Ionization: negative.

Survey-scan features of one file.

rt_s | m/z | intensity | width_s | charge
7 | 496.709 | 2.3e1 | 11 | -
8 | 525.661 | 2.4e1 | 8 | -
10 | 606.568 | 2.0e1 | 5 | -
10 | 515.590 | 1.3e1 | 6 | -
11 | 390.807 | 2.3e1 | 7 | -
11 | 628.544 | 1.7e1 | 14 | -
11 | 580.576 | 1.6e1 | 7 | -
11 | 275.789 | 1.5e1 | 7 | -
11 | 216.821 | 1.4e1 | 14 | -
11 | 324.752 | 1.3e1 | 10 | -
11 | 536.589 | 1.1e1 | 8 | -
12 | 610.623 | 1.8e1 | 9 | -
12 | 586.584 | 1.7e1 | 9 | -
13 | 506.602 | 2.5e1 | 4 | -
14 | 143.892 | 2.6e1 | 30 | -
14 | 190.878 | 1.9e1 | 11 | -
14 | 259.815 | 1.6e1 | 17 | -
14 | 192.880 | 1.3e1 | 11 | -
15 | 584.578 | 1.7e1 | 7 | -
15 | 188.877 | 1.6e1 | 9 | -
16 | 218.818 | 2.3e1 | 13 | -
16 | 214.820 | 1.4e1 | 7 | -
16 | 457.765 | 1.3e1 | 8 | -
18 | 242.847 | 2.5e1 | 5 | -
18 | 509.612 | 2.1e1 | 8 | -
18 | 357.715 | 2.0e1 | 11 | -
18 | 542.698 | 1.3e1 | 9 | -
19 | 247.933 | 2.6e1 | 5 | -
19 | 390.814 | 2.5e1 | 9 | -
19 | 560.662 | 1.4e1 | 7 | -
20 | 298.780 | 2.8e1 | 7 | -
20 | 587.584 | 1.8e1 | 12 | -
20 | 184.883 | 1.8e1 | 8 | -
20 | 314.771 | 1.7e1 | 11 | -
20 | 188.880 | 1.4e1 | 8 | -
21 | 439.663 | 1.8e1 | 14 | -
21 | 234.867 | 1.4e1 | 4 | -
22 | 435.664 | 1.6e1 | 18 | -
23 | 222.818 | 2.4e1 | 11 | -
23 | 377.706 | 1.7e1 | 6 | -
